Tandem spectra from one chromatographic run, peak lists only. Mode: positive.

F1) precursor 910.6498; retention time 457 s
173.1518 (2) 174.1557 (1) 509.3421 (1) 906.7010 (1) 908.6749 (1) 910.6518 (100)

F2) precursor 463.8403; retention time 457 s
95.0491 (41) 115.1116 (36) 117.0889 (51) 165.0917 (36) 169.0505 (37) 175.1505 (35) 218.1130 (40) 231.1935 (47) 250.1758 (40) 311.2128 (65) 313.1989 (36) 329.2426 (36) 369.2578 (71) 372.2472 (42) 389.2498 (48) 407.2831 (36) 427.3055 (49) 428.3065 (60) 447.2936 (100)

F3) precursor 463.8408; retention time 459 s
124.0915 (50) 145.0999 (52) 151.1517 (62) 165.0992 (64) 171.0656 (61) 173.1564 (95) 174.1582 (97) 177.1167 (55) 184.1394 (50) 329.2317 (50) 331.2075 (100) 363.2156 (48) 369.2587 (73) 369.4207 (50) 371.1835 (50) 382.3506 (50) 388.2610 (48) 390.2530 (59) 405.1853 (50) 429.2894 (73) 445.3062 (67) 447.2976 (56)

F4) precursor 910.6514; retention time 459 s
115.1122 (1) 173.0991 (1) 173.1552 (3) 174.1544 (1) 232.1945 (1) 327.2202 (1) 449.3363 (1) 907.7075 (1) 910.6504 (100)

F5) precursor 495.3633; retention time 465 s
99.1125 (6) 115.1093 (6) 121.1016 (15) 137.0958 (9) 137.1378 (8) 141.9864 (6) 151.0730 (6) 167.9982 (6) 177.0982 (6) 225.0733 (4) 236.1378 (7) 237.1077 (4) 239.1271 (10) 243.1076 (6) 281.1376 (7) 313.2707 (11) 335.2536 (7) 353.1564 (7) 363.1905 (8) 364.1802 (6) 380.3594 (6) 423.3005 (5) 427.3197 (7) 441.3209 (6) 463.3091 (6) 493.3540 (5) 495.3620 (100)

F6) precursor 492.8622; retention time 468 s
115.1116 (100) 117.0919 (42) 173.1535 (91) 215.1228 (55) 233.1773 (45) 312.2182 (33) 313.1996 (64) 331.2067 (32) 369.2627 (34) 371.2414 (73) 372.2479 (39) 390.2514 (31) 427.3023 (43) 429.2822 (76) 445.3123 (85) 447.2934 (35) 485.3450 (62) 487.3252 (59) 490.3646 (31)

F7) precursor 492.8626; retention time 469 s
115.1120 (64) 117.0911 (65) 173.1529 (100) 251.1836 (23) 255.1612 (18) 311.2211 (21) 313.2023 (24) 369.2603 (67) 370.2591 (23) 371.2380 (35) 387.2723 (45) 427.3005 (31) 429.2854 (54) 445.3142 (36) 447.2951 (44) 485.3462 (26) 487.3291 (21)

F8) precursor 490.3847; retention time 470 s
105.0689 (15) 115.1119 (39) 117.0901 (68) 118.0950 (16) 139.0806 (19) 162.1041 (17) 173.1530 (100) 175.1302 (24) 177.0535 (15) 193.1932 (15) 201.1682 (15) 215.1296 (26) 233.1747 (38) 237.1247 (18) 303.1711 (14) 311.2166 (16) 313.1985 (24) 329.2086 (22) 369.2652 (32) 370.2577 (16) 371.2336 (23) 373.2320 (15) 387.2744 (18) 389.2486 (18) 390.2420 (16) 408.3228 (16) 427.3028 (22) 429.2856 (48) 445.3123 (31) 447.2950 (54) 448.2924 (18) 485.2976 (15) 487.3206 (38)

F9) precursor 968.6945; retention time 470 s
115.1105 (2) 117.0918 (1) 173.1539 (3) 174.1577 (1) 964.7392 (1) 966.5756 (1) 968.6951 (100)

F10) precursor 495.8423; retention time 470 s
117.0913 (4) 181.0827 (4) 217.1175 (3) 273.1695 (3) 289.2396 (3) 293.2192 (3) 311.2160 (3) 369.2593 (4) 371.2371 (4) 389.2404 (4) 429.2814 (6) 445.3106 (5) 446.3112 (3) 447.2885 (3) 485.3427 (3) 493.3551 (3) 495.8413 (100)

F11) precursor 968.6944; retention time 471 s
151.0001 (1) 164.9178 (1) 173.0799 (1) 173.1531 (1) 174.1544 (2) 175.0926 (1) 175.1330 (1) 235.1141 (1) 307.2029 (1) 317.1957 (1) 397.2121 (1) 405.0615 (1) 407.3171 (1) 412.2312 (1) 501.3539 (1) 618.3464 (1) 964.6437 (1) 964.7588 (1) 965.5822 (1) 965.7521 (1) 966.3957 (1) 966.7211 (1) 966.7756 (1) 966.7934 (1) 968.6932 (100)

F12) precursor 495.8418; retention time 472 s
79.0517 (7) 97.0241 (8) 115.0719 (8) 117.0706 (8) 139.0734 (8) 139.1086 (10) 173.1493 (7) 209.0767 (7) 237.1103 (11) 273.1673 (8) 307.2657 (8) 311.1598 (7) 313.1911 (9) 314.2588 (8) 329.2248 (8) 369.2602 (13) 372.2425 (8) 387.2426 (7) 388.2850 (8) 429.3138 (10) 447.2959 (8) 448.2959 (7) 493.3506 (8) 495.8417 (100)

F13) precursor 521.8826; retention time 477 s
81.0687 (38) 97.0613 (43) 115.1127 (100) 117.0906 (71) 118.0941 (50) 147.1052 (37) 173.1534 (88) 197.1150 (40) 209.0785 (52) 227.7463 (34) 255.1601 (89) 311.2196 (53) 331.2102 (55) 369.2574 (45) 371.2399 (80) 372.2406 (56) 385.2417 (36) 427.2991 (47) 429.2820 (35) 430.2917 (42) 445.3078 (52) 447.2955 (84) 503.3603 (44) 505.3344 (34)

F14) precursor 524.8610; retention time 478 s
117.0914 (4) 173.1534 (6) 255.1537 (5) 271.1508 (4) 331.2069 (5) 369.2611 (7) 371.2378 (6) 372.2587 (3) 389.2480 (6) 429.2880 (3) 430.2870 (3) 445.3133 (4) 447.3020 (4) 485.3461 (5) 486.3503 (3) 488.3247 (3) 503.3612 (4) 505.3360 (4) 524.8615 (100)

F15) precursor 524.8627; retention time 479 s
115.1113 (3) 117.0901 (3) 173.1540 (7) 174.1538 (2) 311.2172 (4) 312.2146 (2) 331.2029 (2) 369.2619 (5) 371.2354 (5) 389.2463 (2) 428.3055 (2) 429.2822 (5) 445.3138 (3) 487.3153 (3) 504.3627 (2) 505.3359 (4) 522.3902 (2) 522.5972 (2) 524.8610 (100)

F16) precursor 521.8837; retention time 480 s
115.0747 (22) 115.1109 (40) 116.1169 (12) 117.0901 (39) 173.1526 (100) 174.1575 (11) 175.1337 (26) 231.1952 (20) 233.1770 (22) 255.1567 (12) 273.1678 (16) 311.2166 (19) 369.2605 (42) 371.2407 (37) 387.2693 (28) 389.2504 (20) 427.3017 (19) 429.2836 (45) 445.3107 (16) 447.2957 (18) 485.3419 (24) 487.3222 (21) 503.3501 (16) 505.3345 (24) 506.3340 (19) 519.3611 (15)

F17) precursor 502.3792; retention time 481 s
79.0542 (49) 93.0696 (44) 101.0210 (44) 101.0556 (68) 105.0761 (46) 107.0836 (40) 109.0653 (44) 109.1049 (63) 117.0900 (85) 131.0731 (46) 141.0531 (50) 145.1050 (46) 149.0979 (54) 161.1242 (50) 163.1094 (35) 164.1132 (43) 167.1070 (100) 191.0731 (43) 191.1151 (47) 194.1148 (46) 209.1183 (81) 211.1328 (38) 229.1565 (49) 249.1159 (32) 253.2565 (50) 298.1467 (56) 309.2307 (43) 367.1053 (46) 371.2261 (43) 441.2880 (44) 456.3150 (43) 465.3607 (31) 499.3597 (34) 499.3965 (44) 500.3645 (53) 500.4881 (44)

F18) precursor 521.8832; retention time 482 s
115.0741 (15) 115.1113 (42) 117.0907 (63) 159.1383 (14) 173.1519 (100) 174.1505 (18) 175.1312 (14) 231.1965 (33) 233.1740 (21) 311.2196 (26) 313.1967 (14) 369.2578 (41) 371.2436 (21) 387.2746 (18) 389.2529 (20) 427.3038 (28) 429.2794 (33) 445.3170 (29) 447.2937 (21) 485.3398 (41) 487.3259 (26) 501.3345 (18) 505.3370 (34)

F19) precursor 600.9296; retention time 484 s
102.0661 (36) 105.0698 (39) 109.0340 (35) 117.0907 (39) 124.1226 (40) 125.0183 (35) 134.0860 (40) 149.1313 (33) 153.0478 (37) 159.0772 (34) 166.1013 (40) 173.0824 (33) 173.1112 (35) 175.1003 (40) 175.1305 (33) 183.1126 (35) 192.0955 (43) 199.1449 (55) 215.1669 (83) 216.1762 (39) 275.1297 (48) 289.1430 (41) 295.1906 (41) 297.1259 (45) 313.2778 (34) 344.2276 (34) 351.1758 (45) 371.2401 (100) 401.2185 (53) 409.3524 (36) 429.3849 (39) 430.2933 (37) 524.3700 (37) 527.3605 (48) 563.3729 (34) 599.3104 (34)

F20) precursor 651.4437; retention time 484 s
87.0414 (5) 107.0845 (6) 109.1001 (6) 147.0810 (7) 173.0928 (6) 183.0978 (5) 189.1115 (6) 197.0790 (15) 199.1336 (5) 211.2079 (6) 227.1275 (6) 239.0910 (7) 265.8448 (6) 267.1205 (6) 297.2756 (8) 309.2784 (8) 311.2945 (8) 312.1825 (5) 313.2684 (7) 381.1794 (6) 393.2213 (10) 395.2058 (16) 396.2066 (7) 433.2173 (5) 441.3559 (5) 451.3297 (5) 455.3726 (6) 463.3317 (7) 477.3531 (11) 478.3515 (6) 491.3350 (10) 505.3478 (10) 577.4004 (6) 648.9525 (8) 649.4319 (16) 651.4454 (100)

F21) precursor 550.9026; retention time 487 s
89.0880 (20) 97.0632 (25) 101.0989 (19) 115.1119 (36) 117.0916 (77) 151.1101 (21) 173.1530 (30) 175.1300 (28) 209.0756 (22) 211.0944 (30) 285.0041 (20) 311.2198 (21) 387.2781 (33) 389.2487 (20) 397.0806 (21) 405.2925 (19) 445.3073 (25) 485.3463 (22) 532.3705 (19) 548.3596 (20) 549.3772 (100)

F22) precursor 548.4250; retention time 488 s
83.0875 (32) 115.0760 (56) 115.1117 (70) 117.0889 (100) 118.0952 (47) 123.1159 (49) 163.0712 (47) 173.1540 (66) 174.1620 (35) 175.1322 (37) 195.0974 (34) 233.1792 (60) 251.1657 (38) 311.2222 (33) 341.2966 (35) 369.2549 (49) 403.2793 (35) 405.2956 (39) 406.2963 (42) 427.3040 (44) 445.3068 (41) 452.3752 (36) 485.3424 (45) 487.3209 (38) 491.3539 (36) 503.3496 (37) 504.3537 (33)

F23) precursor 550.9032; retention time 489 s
115.1104 (39) 117.0910 (56) 173.1531 (100) 175.1329 (16) 231.1964 (17) 233.1732 (26) 311.2212 (22) 369.2606 (14) 371.2401 (49) 387.2743 (14) 389.2522 (18) 429.2802 (28) 430.2846 (15) 445.3156 (14) 447.2933 (11) 487.3198 (18) 549.3804 (27)

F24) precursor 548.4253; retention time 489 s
99.0787 (13) 102.0985 (11) 115.1119 (38) 117.0898 (43) 173.1521 (100) 174.1565 (17) 175.1329 (31) 231.1959 (25) 233.1723 (24) 311.2187 (23) 369.2615 (17) 371.2386 (26) 372.2467 (10) 387.2745 (27) 389.2510 (13) 427.3033 (20) 429.2864 (19) 445.3064 (12) 447.2962 (16) 485.3424 (15) 487.3121 (14) 505.3403 (15) 543.3969 (15)

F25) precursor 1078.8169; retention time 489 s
99.0794 (3) 101.0944 (3) 115.0750 (5) 115.1121 (28) 116.1162 (3) 117.0906 (23) 118.0933 (3) 157.1248 (3) 159.1373 (1) 173.1533 (100) 174.1572 (7) 175.1331 (8) 176.1367 (2) 189.1471 (2) 191.1658 (2) 215.1621 (1) 231.1456 (1) 231.1946 (30) 232.2003 (7) 233.1746 (9) 234.1791 (3) 247.1899 (2) 249.2046 (2) 251.1833 (2) 289.2350 (11) 290.2400 (3) 291.2168 (6) 307.2405 (2) 309.2231 (3) 347.2773 (3) 349.2625 (2) 405.3231 (2) 425.3158 (2) 637.4808 (2) 1061.7852 (3) 1078.8165 (50)

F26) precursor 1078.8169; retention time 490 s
97.0980 (2) 99.0816 (2) 101.0954 (2) 115.0756 (4) 115.1118 (36) 116.1149 (3) 117.0907 (19) 157.1224 (3) 159.1380 (5) 173.1532 (100) 174.1563 (9) 175.1320 (9) 176.1369 (3) 189.1486 (2) 191.1653 (2) 193.1446 (2) 215.1619 (2) 231.1951 (29) 232.1994 (4) 233.1739 (9) 234.1746 (2) 235.1898 (2) 251.1870 (2) 289.2350 (12) 291.2154 (2) 309.2234 (2) 347.2778 (2) 348.2887 (2) 349.2560 (3) 367.2650 (3) 405.3149 (2) 463.3627 (2) 465.3380 (3) 1061.7885 (2) 1062.7904 (2) 1078.8185 (60)

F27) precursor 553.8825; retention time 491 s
117.0917 (1) 173.1532 (4) 231.1952 (1) 311.2178 (2) 331.2058 (1) 369.2584 (3) 371.2424 (2) 427.2994 (1) 429.2824 (2) 430.2859 (1) 445.3145 (1) 447.2903 (1) 487.3300 (2) 505.3360 (1) 506.3300 (1) 543.3850 (2) 545.3671 (1) 550.6268 (2) 551.3899 (4) 553.8828 (100)

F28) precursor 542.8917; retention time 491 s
115.0741 (11) 115.1111 (63) 117.0898 (65) 118.0962 (13) 173.1525 (100) 174.1545 (17) 175.1305 (16) 176.1362 (12) 177.1287 (10) 227.1270 (16) 231.1930 (11) 233.1733 (31) 311.2181 (26) 312.2261 (10) 313.1953 (20) 329.1908 (10) 329.2321 (10) 341.3095 (11) 369.2605 (41) 371.2387 (33) 385.2649 (10) 387.2726 (21) 388.2824 (9) 427.3024 (14) 428.3021 (13) 429.2817 (33) 445.3146 (22) 446.3083 (14) 487.3245 (14) 503.3531 (20) 511.3951 (11)

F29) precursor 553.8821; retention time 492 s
115.1126 (3) 117.0904 (3) 173.1517 (2) 231.1957 (2) 255.1547 (1) 273.1660 (2) 313.2010 (1) 369.2583 (2) 370.2600 (1) 371.2408 (4) 387.2706 (3) 388.2834 (1) 389.2543 (2) 427.3022 (3) 428.3028 (2) 429.2813 (3) 445.3150 (1) 447.2904 (1) 487.3247 (2) 505.3356 (1) 550.6307 (2) 551.3917 (4) 551.6353 (3) 553.8822 (100)

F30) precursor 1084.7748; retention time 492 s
115.1081 (2) 117.0890 (1) 117.1199 (1) 173.1526 (3) 174.1552 (2) 175.1613 (1) 179.0779 (1) 231.1912 (1) 235.1819 (1) 292.2167 (1) 496.2680 (1) 587.5378 (1) 908.6766 (1) 1079.8225 (1) 1080.8158 (3) 1081.8191 (2) 1082.8297 (1) 1084.7759 (100)

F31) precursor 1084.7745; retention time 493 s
115.1092 (2) 117.0895 (1) 118.0892 (1) 155.1063 (1) 157.1196 (1) 167.0751 (1) 173.1522 (4) 174.1563 (2) 217.0815 (1) 223.1470 (1) 231.1951 (2) 232.1994 (3) 233.1753 (1) 234.1723 (1) 307.1392 (1) 336.3003 (1) 405.3168 (1) 408.2529 (1) 441.2532 (1) 520.2586 (1) 541.2982 (1) 547.3874 (1) 587.3811 (1) 587.5396 (1) 681.6121 (1) 687.4452 (1) 719.4481 (1) 726.1995 (1) 741.6940 (1) 745.6259 (1) 807.5019 (1) 1080.8311 (3) 1081.6986 (1) 1081.8260 (3) 1082.3975 (1) 1084.7742 (100)

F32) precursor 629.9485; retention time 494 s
99.0370 (30) 100.0463 (35) 109.0983 (32) 117.0902 (45) 137.0630 (29) 157.1208 (100) 165.0171 (27) 169.0838 (30) 171.1383 (46) 175.1548 (29) 188.1521 (29) 215.1631 (60) 216.1670 (50) 223.1024 (32) 235.1294 (50) 251.1221 (32) 275.1193 (28) 282.0495 (29) 291.1179 (27) 291.2131 (30) 295.2233 (30) 319.2909 (27) 356.0671 (29) 359.0219 (35) 371.2402 (73) 377.0453 (29) 377.1890 (31) 421.3470 (29) 431.3409 (28) 455.2593 (28) 459.1598 (34) 469.3090 (29) 477.3481 (43) 486.3097 (34) 553.8943 (29) 627.2847 (29)

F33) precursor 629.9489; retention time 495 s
101.0612 (29) 115.0837 (44) 117.0901 (31) 123.0798 (29) 125.1074 (27) 157.1221 (100) 175.1082 (30) 178.0960 (26) 181.0490 (31) 199.1335 (26) 215.1496 (26) 215.1690 (43) 217.1317 (29) 219.0955 (28) 222.8708 (27) 227.1368 (32) 231.1033 (37) 233.1137 (50) 233.1878 (27) 245.1301 (28) 247.2079 (27) 254.2173 (27) 256.1611 (27) 265.2703 (26) 268.1583 (27) 272.1549 (26) 301.1384 (30) 328.0149 (28) 355.0826 (32) 356.3183 (38) 377.2088 (33) 456.3824 (28) 485.3422 (31) 489.3552 (29) 538.3146 (32) 585.4192 (27)

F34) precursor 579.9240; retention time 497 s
117.0891 (94) 118.0790 (19) 159.1250 (17) 171.1365 (19) 173.1166 (20) 173.1545 (100) 175.1385 (17) 183.1014 (17) 191.1584 (19) 197.1156 (21) 231.1917 (21) 232.2027 (24) 277.0170 (17) 289.2356 (21) 309.2307 (17) 321.1722 (20) 372.2407 (25) 387.2748 (18) 389.2506 (52) 413.2604 (17) 429.2789 (34) 445.3185 (30) 486.3549 (17) 505.3448 (24) 577.4139 (35) 578.4078 (33)

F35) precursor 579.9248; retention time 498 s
115.1113 (63) 117.0915 (27) 173.1525 (100) 174.1553 (11) 175.1313 (22) 231.1954 (34) 233.1733 (28) 311.2207 (25) 312.2237 (12) 313.1976 (17) 369.2613 (14) 371.2389 (30) 387.2715 (16) 389.2466 (22) 427.3030 (13) 429.2803 (21) 430.2926 (12) 445.3135 (15) 447.2936 (14) 448.2986 (14) 485.3463 (21) 487.3250 (12) 503.3104 (14) 505.3326 (16) 577.4064 (21)

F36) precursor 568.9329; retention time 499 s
97.0660 (11) 99.0805 (25) 115.0735 (22) 115.1116 (54) 116.1158 (11) 117.0907 (70) 173.1535 (100) 174.1543 (13) 175.1324 (33) 192.1039 (12) 231.1960 (12) 232.2007 (12) 233.1762 (46) 234.1774 (14) 281.2898 (11) 282.2797 (16) 310.3127 (12) 311.2182 (21) 311.3154 (20) 313.1979 (12) 369.2589 (25) 371.2369 (54) 387.2650 (11) 427.3056 (20) 429.2799 (28) 444.2964 (13) 445.3150 (16) 446.3220 (11) 485.3413 (12) 488.3300 (10) 503.3504 (12) 543.3829 (31) 545.3588 (16) 561.3680 (13) 561.4049 (16)

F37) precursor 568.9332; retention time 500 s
87.0476 (8) 99.0830 (10) 115.0754 (9) 115.1105 (45) 117.0902 (99) 157.1208 (12) 159.1360 (11) 161.0961 (8) 173.1527 (100) 174.1543 (15) 175.1317 (19) 177.1352 (8) 231.1919 (21) 233.1740 (20) 255.1543 (12) 282.2752 (10) 283.2809 (9) 291.2216 (10) 310.3132 (9) 311.2204 (26) 313.1956 (8) 331.2117 (14) 369.2578 (21) 370.2673 (8) 371.2411 (23) 387.2704 (17) 427.3044 (18) 429.2803 (22) 443.2945 (8) 445.3062 (11) 485.3412 (25) 487.3400 (11) 501.3328 (9) 503.3549 (10) 543.3885 (20) 563.3705 (11)

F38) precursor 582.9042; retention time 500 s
115.1116 (2) 117.0892 (1) 173.1531 (3) 231.1960 (1) 311.2182 (2) 313.1972 (1) 369.2591 (2) 371.2414 (2) 372.2421 (1) 387.2698 (1) 427.2999 (1) 429.2805 (2) 445.3120 (1) 485.3480 (1) 505.3354 (1) 582.9033 (100)

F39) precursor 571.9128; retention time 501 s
99.0819 (11) 115.0758 (13) 115.1112 (36) 117.0904 (72) 159.1382 (11) 173.1528 (100) 174.1574 (17) 175.1326 (16) 176.1336 (7) 231.1949 (22) 233.1767 (11) 255.1626 (11) 311.2163 (19) 313.1982 (11) 329.2278 (7) 369.2606 (20) 371.2408 (32) 372.2463 (19) 387.2728 (27) 427.3036 (20) 429.2829 (31) 445.3100 (12) 485.3418 (14) 487.3219 (23) 488.3275 (7) 503.3521 (15) 504.3565 (7) 543.3848 (26) 544.3878 (10) 545.3599 (11) 559.3820 (7) 561.3898 (8)

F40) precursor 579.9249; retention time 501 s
115.1109 (48) 117.0908 (55) 173.1530 (100) 174.1574 (13) 175.1324 (14) 231.1954 (28) 233.1738 (19) 289.2364 (12) 311.2198 (15) 369.2598 (19) 371.2381 (20) 387.2704 (13) 389.2521 (9) 427.3017 (10) 429.2800 (18) 445.3099 (12) 447.2913 (9) 485.3451 (14) 487.3217 (13) 503.3499 (8) 505.3344 (8) 543.3863 (14) 563.3734 (10)

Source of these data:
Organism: Homo sapiens
Instrument: maXis
Preparation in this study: Skin sampled with 50% ethanol-soaked cotton swabs, extracted with 100% methanol, internal standards sulfamethizole and sulfachloropyridazine; reverse-phase C18 LC-MS, ESI positive, maXis Impact HD.
Extract: methanol 100%
Clinical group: transplant recipients, chronic illness
Material: face skin swab
Method: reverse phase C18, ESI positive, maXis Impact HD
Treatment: immunosuppressant therapy after organ transplant
Time: lab visit
Side: Right
Dataset: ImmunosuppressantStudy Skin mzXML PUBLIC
